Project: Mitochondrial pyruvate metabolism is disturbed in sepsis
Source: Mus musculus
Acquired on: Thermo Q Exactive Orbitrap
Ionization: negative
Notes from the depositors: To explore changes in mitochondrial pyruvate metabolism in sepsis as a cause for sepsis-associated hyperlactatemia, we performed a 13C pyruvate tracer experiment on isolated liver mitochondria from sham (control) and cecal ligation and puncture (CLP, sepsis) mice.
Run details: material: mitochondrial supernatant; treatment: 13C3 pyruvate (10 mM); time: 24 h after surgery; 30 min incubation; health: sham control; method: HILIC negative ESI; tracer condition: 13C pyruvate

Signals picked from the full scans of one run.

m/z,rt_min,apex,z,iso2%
265.180,26.93,1.6e6,1,-
152.072,26.93,3.0e5,-,-
275.185,26.94,1.4e6,-,-
293.186,26.94,1.4e6,-,-
652.491,26.97,5.9e5,-,-
463.247,26.97,4.4e5,-,-
290.196,26.98,1.5e6,-,-
650.475,26.98,1.1e6,1,-
716.532,26.98,9.4e5,1,-
757.508,26.98,8.7e5,1,-
369.238,26.99,1.6e6,-,-
467.185,26.99,1.6e6,1,-
677.485,26.99,1.2e6,1,-
450.266,26.99,1.0e6,-,-
430.255,26.99,6.9e5,-,-
648.459,26.99,4.7e5,-,-
636.459,26.99,3.7e5,-,-
634.480,26.99,3.3e5,-,-
435.247,26.99,3.2e5,-,-
735.526,27.00,3.4e6,1,9
128.108,27.00,2.0e6,-,-
666.469,27.00,6.7e5,-,-
594.412,27.00,5.2e5,-,-
403.236,27.00,4.6e5,-,-
141.019,27.00,4.5e5,-,-
769.396,27.01,3.2e5,-,-
449.262,27.02,3.8e6,-,-
367.246,27.02,1.2e6,-,-
414.304,27.02,6.0e5,-,-
531.266,27.02,3.8e5,-,-
87.043,27.03,7.1e5,-,-
370.241,27.03,4.2e5,-,-
213.074,27.03,3.9e5,-,-
397.233,27.03,3.4e5,-,-
212.092,27.04,3.1e5,-,-
212.069,27.04,3.0e5,-,-
309.217,27.06,4.2e6,1,-
278.175,27.06,3.5e6,1,15
375.277,27.06,1.7e6,1,-
717.515,27.06,4.7e5,-,-
481.347,27.06,4.6e5,-,-
345.193,27.06,4.2e5,-,-
411.248,27.06,3.0e5,-,-
395.290,27.07,2.4e6,1,-
169.087,27.07,9.9e5,-,-
707.568,27.07,9.2e5,1,-
367.243,27.07,5.1e5,-,-
663.469,27.07,4.2e5,-,-
339.299,27.08,8.0e6,1,-
245.186,27.08,2.3e6,1,-
400.288,27.08,4.9e5,-,-
401.337,27.08,3.8e5,-,-
252.196,27.09,1.4e6,-,-
169.123,27.09,8.1e5,-,-
305.207,27.09,4.5e5,-,-
427.353,27.09,3.6e5,-,-
285.217,27.10,6.6e5,-,-
377.274,27.10,4.7e5,-,-
662.474,27.10,3.9e5,-,-
100.040,27.10,3.6e5,-,-
406.306,27.10,3.1e5,-,-
237.136,27.11,2.7e6,-,-
399.285,27.11,2.1e6,-,-
220.134,27.11,9.7e5,-,-
371.290,27.11,3.4e5,-,-
349.247,27.12,5.5e6,1,-
480.344,27.12,1.5e6,-,-
212.202,27.12,6.4e5,-,-
481.328,27.12,4.0e5,-,-
326.313,27.14,4.6e5,-,-
293.222,27.15,9.3e5,-,-
355.230,27.16,3.0e6,-,-
436.309,27.16,7.7e5,-,-
366.300,27.16,6.8e5,-,-
238.140,27.16,4.5e5,-,-
334.201,27.16,4.1e5,-,-
485.432,27.16,3.6e5,-,-
429.296,27.16,3.2e5,-,-
277.191,27.16,3.1e5,-,-
666.615,27.17,9.8e5,-,-
327.191,27.17,8.6e5,-,-
653.620,27.17,7.9e5,1,-
386.253,27.17,7.2e5,-,-
405.274,27.17,5.0e5,-,-
281.186,27.17,4.0e5,-,-
341.206,27.17,3.1e5,-,-
295.201,27.18,3.8e6,1,-
408.308,27.18,2.6e6,1,-
354.347,27.18,4.6e5,-,-
395.326,27.18,4.3e5,-,-
396.238,27.18,3.8e5,-,-
372.310,27.18,3.2e5,-,-
134.025,27.18,3.2e5,-,-
339.263,27.19,9.2e5,-,-
607.505,27.19,5.0e5,-,-
341.170,27.19,3.1e5,-,-
334.237,27.20,5.0e6,1,-
251.152,27.20,3.8e6,-,-
414.369,27.20,1.4e6,-,-
168.103,27.20,7.7e5,-,-
667.618,27.20,5.1e5,-,-
386.326,27.20,4.1e5,-,-
258.170,27.20,3.9e5,-,-
332.221,27.20,3.8e5,-,-
397.233,27.20,3.4e5,-,-
227.212,27.21,8.9e5,-,-
315.227,27.21,7.5e5,-,-
323.185,27.21,4.7e5,-,-
447.133,27.21,3.9e5,-,-
335.232,27.21,3.5e5,-,-
329.243,27.22,2.9e6,1,-
330.182,27.22,8.8e5,-,-
316.211,27.22,8.5e5,-,-
436.289,27.22,5.6e5,-,-
364.258,27.22,4.1e5,-,-
422.293,27.23,9.1e5,-,-
382.222,27.23,5.5e5,-,-
300.236,27.23,3.9e5,-,-
621.521,27.23,7.3e5,-,-
290.175,27.23,5.0e5,-,-
278.211,27.23,4.6e5,-,-
270.134,27.23,3.6e5,-,-
415.372,27.23,3.5e5,-,-
435.285,27.24,2.1e6,-,-
283.201,27.24,4.3e5,-,-
570.485,27.26,1.0e6,1,-
525.391,27.26,9.4e5,-,-
557.490,27.26,8.6e5,1,-
325.157,27.26,4.8e5,-,-
378.227,27.26,4.7e5,-,-
312.178,27.27,3.4e6,-,-
126.129,27.27,2.5e6,-,-
271.210,27.27,1.1e6,-,-
252.155,27.27,5.5e5,-,-
394.181,27.27,4.7e5,-,-
394.270,27.28,1.3e6,-,-
326.163,27.28,5.5e5,-,-
469.364,27.28,3.6e5,-,-
597.521,27.29,4.1e5,-,-
194.082,27.29,3.5e5,-,-
225.168,27.29,3.5e5,-,-
389.300,27.29,3.2e5,-,-
263.164,27.29,3.0e5,-,-
461.358,27.30,4.0e5,-,-
194.118,27.30,3.6e5,-,-
299.233,27.31,2.0e6,-,-
609.521,27.31,9.6e5,1,-
340.247,27.31,4.0e5,-,-
270.206,27.32,7.3e6,-,-
330.227,27.32,4.5e6,1,-
252.160,27.32,1.9e6,1,-
337.284,27.32,1.8e6,-,-
234.149,27.32,8.5e5,-,-
313.201,27.32,5.1e5,-,-
313.181,27.32,4.8e5,-,-
370.241,27.32,4.3e5,-,-
397.306,27.33,1.9e6,1,-
513.391,27.33,1.3e6,1,-
340.178,27.33,5.0e5,-,-
416.264,27.33,3.2e5,-,-
387.248,27.34,8.5e5,-,-
306.183,27.34,5.5e5,-,-
499.375,27.34,3.5e5,-,-
395.273,27.34,3.3e5,-,-
251.176,27.35,1.0e6,-,-
501.390,27.35,8.2e5,-,-
540.438,27.35,3.5e5,-,-
377.206,27.35,3.2e5,-,-
306.170,27.35,3.2e5,-,-
512.407,27.35,3.0e5,-,-
224.201,27.36,7.4e5,-,-
267.207,27.36,4.6e5,-,-
338.288,27.36,4.3e5,-,-
171.122,27.36,3.1e5,-,-
437.265,27.38,3.7e5,-,-
265.199,27.38,3.4e5,-,-
294.217,27.39,4.8e5,-,-
320.179,27.39,4.0e5,-,-
511.375,27.40,7.0e5,-,-
310.212,27.40,4.0e5,-,-
354.282,27.40,3.3e5,-,-
265.191,27.40,3.0e5,-,-
497.395,27.40,3.0e5,-,-
433.270,27.41,4.6e5,-,-
266.139,27.41,3.0e5,-,-
411.248,27.41,3.0e5,-,-
248.165,27.42,4.6e5,-,-
494.396,27.42,3.7e5,-,-
419.290,27.43,1.1e6,1,-
362.279,27.43,9.8e5,-,-
373.261,27.43,4.1e5,-,-
401.337,27.43,3.5e5,-,-
315.199,27.43,3.0e5,-,-
167.071,27.44,6.3e5,-,-
507.344,27.44,4.6e5,-,-
277.180,27.45,2.2e6,-,-
237.116,27.45,7.0e5,-,-
509.359,27.45,6.9e5,-,-
394.331,27.45,3.5e5,-,-
332.162,27.45,3.1e5,-,-
329.206,27.46,1.4e6,-,-
194.155,27.46,5.5e5,-,-
361.247,27.46,3.9e5,-,-
325.248,27.46,6.3e5,-,-
455.312,27.46,5.0e5,-,-
271.190,27.46,4.0e5,-,-
401.264,27.47,3.8e5,-,-
417.274,27.47,3.8e5,-,-
338.196,27.47,3.4e5,-,-
219.050,27.47,3.0e5,-,-
278.183,27.48,4.2e5,-,-
292.154,27.48,3.5e5,-,-
380.254,27.48,3.0e5,-,-
313.248,27.49,1.2e6,1,-
331.237,27.49,6.3e5,-,-
444.307,27.49,3.7e5,-,-
377.243,27.49,3.4e5,-,-
254.212,27.50,1.7e6,1,-
332.269,27.50,9.4e5,-,-
316.167,27.50,8.2e5,-,-
426.296,27.50,3.2e5,-,-
287.222,27.51,7.8e5,-,-
283.190,27.51,4.9e5,-,-
352.156,27.51,3.8e5,-,-
98.061,27.51,3.2e5,-,-
410.253,27.52,6.3e5,-,-
265.180,27.52,4.0e5,-,-
206.155,27.53,6.1e5,-,-
159.066,27.53,3.1e5,-,-
453.369,27.54,7.6e6,1,-
451.280,27.54,6.5e5,-,-
495.307,27.54,3.5e5,-,-
250.144,27.55,4.3e6,1,-
110.976,27.55,9.2e5,-,-
197.118,27.55,7.2e5,-,-
393.347,27.56,7.3e6,1,-
193.123,27.57,2.2e6,1,-
536.407,27.57,5.0e5,-,-
184.061,27.57,3.8e5,-,-
372.249,27.57,3.7e5,-,-
392.243,27.57,3.0e5,-,-
381.274,27.58,7.0e6,1,-
309.253,27.58,5.2e6,1,-
348.216,27.58,1.8e6,1,-
321.253,27.58,7.2e5,-,-
362.243,27.58,4.5e5,-,-
345.229,27.60,2.6e6,1,30
99.009,27.60,9.4e5,-,-
429.324,27.60,8.2e5,-,-
389.256,27.60,3.4e5,-,-
294.206,27.61,1.9e6,1,-
455.375,27.61,3.0e5,-,-
371.281,27.62,5.2e5,-,-
181.123,27.64,5.5e5,-,-
243.196,27.64,4.0e5,-,-
159.066,27.64,3.3e5,-,-
293.175,27.64,3.2e5,-,-
316.248,27.65,1.3e6,-,-
357.310,27.65,6.7e5,-,-
609.521,27.65,4.3e5,-,-
242.212,27.65,3.8e5,-,-
97.029,27.66,3.8e5,-,-
394.259,27.67,2.1e6,-,-
397.269,27.67,9.3e5,-,-
592.470,27.67,8.5e5,1,-
636.568,27.68,4.1e5,-,-
302.196,27.68,3.1e5,-,-
426.304,27.68,3.0e5,-,-
437.337,27.68,1.5e6,1,-
307.201,27.68,4.8e5,-,-
565.423,27.69,6.0e5,-,-
253.180,27.69,3.4e5,-,-
366.283,27.69,3.2e5,-,-
436.309,27.70,4.1e5,-,-
293.222,27.70,3.0e5,-,-
422.293,27.71,4.5e5,-,-
579.511,27.71,3.9e5,-,-
312.217,27.72,9.3e6,1,-
364.208,27.72,9.8e5,-,-
421.269,27.72,6.4e5,-,-
277.191,27.72,3.7e5,-,-
395.262,27.73,5.1e5,-,-
352.266,27.73,4.9e5,-,-
310.212,27.73,3.1e5,-,-
338.232,27.74,4.8e6,1,-
272.222,27.74,1.4e6,-,-
408.308,27.74,1.1e6,1,-
213.169,27.74,3.3e5,-,-
312.180,27.75,4.4e5,-,-
367.295,27.75,3.8e5,-,-
369.246,27.75,3.2e5,-,-
252.196,27.77,2.9e6,1,-
328.312,27.77,9.3e5,-,-
482.396,27.77,4.8e5,-,-
332.185,27.77,3.6e5,-,-
366.227,27.78,7.0e5,-,-
345.237,27.78,3.9e5,-,-
497.395,27.78,3.1e5,-,-
212.070,27.78,3.1e5,-,-
532.375,27.79,4.8e5,-,-
248.201,27.79,4.7e5,-,-
255.171,27.79,3.1e5,-,-
73.029,27.80,2.3e6,-,-
192.139,27.80,2.0e6,-,-
338.251,27.80,3.6e5,-,-
403.295,27.80,3.1e5,-,-
172.134,27.81,1.6e6,-,-
408.238,27.83,4.5e5,-,-
98.061,27.83,3.3e5,-,-
409.342,27.84,7.4e6,1,-
256.227,27.84,1.1e6,-,-
208.097,27.84,7.5e5,-,-
493.327,27.84,3.2e5,-,-
366.263,27.85,4.7e5,-,-
274.144,27.85,4.0e5,-,-
481.347,27.85,3.7e5,-,-
359.261,27.85,3.0e5,-,-
337.248,27.86,1.7e6,-,-
294.217,27.86,7.4e5,-,-
288.217,27.87,7.5e5,-,-
295.238,27.89,8.9e5,-,-
437.301,27.90,1.0e6,-,-
249.152,27.90,3.2e5,-,-
294.242,27.91,1.4e6,-,-
498.354,27.91,1.2e6,1,-
455.384,27.91,4.7e5,-,-
451.353,27.91,4.2e5,-,-
455.275,27.91,3.2e5,-,-
256.166,27.91,3.1e5,-,-
103.040,27.91,7.3e6,1,-
375.277,27.91,5.5e6,1,29
213.197,27.91,9.6e5,-,-
125.097,27.91,9.3e5,-,-
396.293,27.91,5.2e5,-,-
94.981,27.91,5.1e5,-,-
211.181,27.91,5.0e5,-,-
445.199,27.91,4.3e5,-,-
171.139,27.92,5.0e6,1,-
336.216,27.92,7.6e5,-,-
200.092,27.92,3.3e5,-,-
395.363,27.93,7.0e5,-,-
401.279,27.94,4.4e5,-,-
336.193,27.95,3.5e5,-,-
356.278,27.95,3.4e5,-,-
277.143,27.96,4.1e5,-,-
427.353,27.96,4.1e5,-,-
413.337,27.96,4.1e5,-,-
469.364,27.96,3.6e5,-,-
382.258,27.97,8.4e5,-,-
283.238,27.98,2.3e6,1,-
308.222,27.98,2.3e6,1,-
481.328,27.98,1.1e6,1,-
428.312,27.98,7.4e5,-,-
315.170,27.98,4.0e5,-,-
405.238,27.98,3.6e5,-,-
196.170,27.99,3.0e5,-,-
368.290,28.00,3.1e5,-,-
467.348,28.00,3.0e5,-,-
400.325,28.01,7.9e6,1,-
343.258,28.01,4.0e6,1,-
323.232,28.01,2.9e6,1,-
321.225,28.01,3.7e5,-,-
324.253,28.01,3.5e5,-,-
396.274,28.02,1.7e6,1,-
313.237,28.02,4.4e5,-,-
413.301,28.03,2.4e6,-,-
389.256,28.03,3.9e5,-,-
229.180,28.03,3.7e5,-,-
357.237,28.04,3.4e6,1,-
359.253,28.04,1.3e6,-,-
335.269,28.04,9.6e5,-,-
339.299,28.05,3.4e6,-,-
353.279,28.05,1.7e6,1,-
383.253,28.05,1.7e6,1,-
383.290,28.05,6.2e5,-,-
369.310,28.05,5.2e5,-,-
244.191,28.05,3.9e5,-,-
319.214,28.05,3.6e5,-,-
263.212,28.06,1.6e6,-,-
383.326,28.06,6.7e5,-,-
407.254,28.06,3.8e5,-,-
309.206,28.07,1.5e6,-,-
285.206,28.07,1.4e6,-,-
360.237,28.07,1.3e6,1,-
479.312,28.07,1.3e6,1,-
483.307,28.07,4.5e5,-,-
260.165,28.08,3.8e5,-,-
200.092,28.08,3.1e5,-,-
249.149,28.09,1.4e6,-,-
262.180,28.09,1.3e6,-,-
223.145,28.09,3.0e5,-,-
281.222,28.10,9.3e6,-,-
320.221,28.10,1.8e6,-,-
246.113,28.10,8.9e5,-,-
329.243,28.10,7.9e5,-,-
340.303,28.10,7.1e5,-,-
188.093,28.10,4.2e5,-,-
100.040,28.10,3.4e5,-,-
187.061,28.10,3.3e5,-,-
341.242,28.11,7.0e6,1,-
